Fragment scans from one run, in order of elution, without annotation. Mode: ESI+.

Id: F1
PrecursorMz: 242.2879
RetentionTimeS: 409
peaks:
  242.289: 100
  100.117: 10
  129.053: 9
  111.042: 8
  95.014: 8
  86.109: 8
  101.029: 6
  97.022: 5

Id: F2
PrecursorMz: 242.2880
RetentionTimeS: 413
peaks:
  242.287: 100
  130.053: 18
  167.859: 11
  133.078: 11
  175.040: 10
  113.017: 9
  111.042: 8
  160.089: 8
  134.065: 8
  201.113: 6

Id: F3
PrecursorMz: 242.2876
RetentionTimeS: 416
peaks:
  242.290: 100
  147.043: 21
  160.100: 13
  223.161: 12
  90.982: 10
  116.058: 10
  131.035: 9
  169.170: 8
  95.018: 8
  115.017: 8

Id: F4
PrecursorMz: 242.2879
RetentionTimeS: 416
peaks:
  242.286: 100
  129.051: 37
  107.056: 13
  86.105: 12
  142.071: 9
  109.035: 8
  133.033: 8
  197.039: 8
  113.024: 7
  151.070: 7

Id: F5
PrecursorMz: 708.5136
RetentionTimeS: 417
peaks:
  495.271: 100
  383.143: 99
  439.207: 79
  327.079: 72
  551.333: 69
  607.392: 59
  496.270: 58
  608.398: 30
  440.214: 29
  251.052: 28

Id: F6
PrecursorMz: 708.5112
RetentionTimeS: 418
peaks:
  495.265: 100
  327.082: 80
  439.204: 77
  607.386: 65
  551.331: 56
  383.147: 54
  663.455: 37
  552.337: 32
  608.401: 31
  496.274: 25

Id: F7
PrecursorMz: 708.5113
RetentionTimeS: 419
peaks:
  327.080: 100
  495.265: 96
  383.142: 89
  439.203: 83
  607.391: 57
  551.327: 39
  496.267: 35
  663.454: 31
  251.048: 30
  440.208: 29

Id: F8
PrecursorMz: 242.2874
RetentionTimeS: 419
peaks:
  242.286: 100
  129.054: 18
  113.023: 15
  169.109: 12
  225.154: 10
  115.059: 9
  147.041: 9
  95.015: 8
  96.015: 8
  131.049: 8

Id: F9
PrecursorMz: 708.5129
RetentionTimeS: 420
peaks:
  439.205: 100
  327.077: 95
  495.269: 95
  383.143: 84
  551.332: 56
  607.390: 51
  251.049: 29
  663.453: 29
  608.398: 25
  496.274: 25

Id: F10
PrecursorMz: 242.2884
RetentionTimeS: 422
peaks:
  242.287: 100
  113.025: 8
  114.021: 8
  111.045: 8
  125.099: 8
  223.170: 7
  133.025: 7
  167.064: 6
  85.111: 6

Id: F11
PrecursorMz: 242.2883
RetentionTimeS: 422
peaks:
  242.288: 100
  147.045: 13
  100.113: 9
  129.060: 9
  111.041: 9
  96.093: 8
  85.111: 7
  223.174: 7
  95.017: 6
  203.097: 5

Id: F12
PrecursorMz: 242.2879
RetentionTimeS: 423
peaks:
  242.288: 100
  183.035: 12
  223.167: 12
  131.025: 9
  133.031: 8
  173.012: 8
  181.084: 7

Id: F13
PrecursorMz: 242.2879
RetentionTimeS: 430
peaks:
  242.286: 100
  160.088: 13
  225.147: 13
  129.052: 9
  83.090: 9
  95.016: 8
  84.084: 7
  114.023: 6
  128.038: 6
  130.076: 6

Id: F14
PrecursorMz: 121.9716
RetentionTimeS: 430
peaks:
  121.972: 100
  107.073: 27
  83.069: 25
  80.948: 21
  79.059: 19
  81.080: 16
  80.056: 14
  98.955: 13

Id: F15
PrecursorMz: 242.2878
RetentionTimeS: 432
peaks:
  242.287: 100
  85.108: 28
  129.053: 18
  95.038: 11
  203.084: 10
  113.022: 8
  100.110: 8
  174.012: 7
  169.080: 7
  240.118: 7

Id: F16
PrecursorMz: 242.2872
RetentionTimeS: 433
peaks:
  242.289: 100
  127.037: 12
  76.031: 10
  85.110: 10
  107.970: 10
  202.160: 9
  146.110: 8
  133.035: 7
  217.142: 7
  113.022: 6

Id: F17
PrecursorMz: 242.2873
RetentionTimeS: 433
peaks:
  242.289: 100
  111.041: 22
  94.073: 13
  129.057: 12
  113.024: 8
  85.108: 8
  79.028: 8
  84.872: 8
  135.024: 7
  215.158: 7

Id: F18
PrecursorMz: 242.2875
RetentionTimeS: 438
peaks:
  242.288: 100
  129.055: 11
  101.120: 10
  128.147: 7
  85.108: 6
  132.974: 5

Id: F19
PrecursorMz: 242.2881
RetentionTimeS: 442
peaks:
  242.286: 100
  95.017: 14
  129.052: 13
  130.054: 10
  96.087: 7
  109.076: 7
  215.125: 7
  153.805: 6
  127.037: 6
  144.089: 6

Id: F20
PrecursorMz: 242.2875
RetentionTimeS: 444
peaks:
  242.286: 100
  129.051: 14
  130.047: 11
  226.128: 6
  81.072: 5
  223.162: 5
  160.088: 4
  115.060: 4
  147.045: 4
  224.169: 3

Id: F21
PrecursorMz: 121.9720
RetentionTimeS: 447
peaks:
  83.067: 100
  79.061: 48
  95.054: 24
  121.973: 22
  105.076: 19

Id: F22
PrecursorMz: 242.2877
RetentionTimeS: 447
peaks:
  242.288: 100
  129.053: 35
  85.106: 15
  113.022: 12
  129.034: 8
  223.154: 8
  226.115: 8
  95.023: 7
  111.046: 7
  115.017: 7

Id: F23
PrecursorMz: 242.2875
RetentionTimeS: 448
peaks:
  242.289: 100
  129.057: 20
  113.021: 14
  111.041: 13
  223.168: 10
  86.111: 10
  225.140: 10
  147.053: 8
  191.179: 7
  176.071: 6

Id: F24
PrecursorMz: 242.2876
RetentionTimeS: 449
peaks:
  242.285: 100
  78.016: 14
  129.037: 14
  126.111: 12
  143.060: 12
  175.107: 12
  125.987: 11
  177.128: 10
  146.049: 10
  129.054: 9

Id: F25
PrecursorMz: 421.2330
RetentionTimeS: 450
peaks:
  421.230: 100
  321.152: 13
  201.054: 11
  358.209: 10
  211.102: 10
  146.985: 9
  213.098: 9
  223.094: 8
  152.074: 7
  177.109: 7

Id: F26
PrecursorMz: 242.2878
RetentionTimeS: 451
peaks:
  242.289: 100
  129.051: 13
  116.032: 12
  102.027: 10
  163.103: 9
  93.044: 8
  111.043: 7
  113.025: 6
  198.227: 6
  95.014: 5

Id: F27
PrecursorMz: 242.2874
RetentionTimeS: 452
peaks:
  242.288: 100
  196.133: 10
  115.024: 7
  146.050: 6
  85.108: 6
  133.028: 5
  145.050: 4

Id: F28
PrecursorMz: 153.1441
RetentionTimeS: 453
peaks:
  153.146: 100
  96.088: 25
  77.045: 15
  112.110: 12
  125.115: 7

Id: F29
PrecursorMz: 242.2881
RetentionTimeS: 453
peaks:
  242.287: 100
  129.053: 12
  145.080: 9
  107.969: 7
  95.018: 6
  225.139: 6
  111.044: 5
  152.069: 5

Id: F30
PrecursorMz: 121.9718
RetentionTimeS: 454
peaks:
  83.068: 100
  121.973: 27
  81.061: 19
  94.072: 19
  98.957: 18
  80.947: 14
  103.960: 14
  107.079: 12

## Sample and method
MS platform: impact
Method: organic extract, LC-MS positive
Run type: blank
Project: Leishmania major ear infection Apr 2017
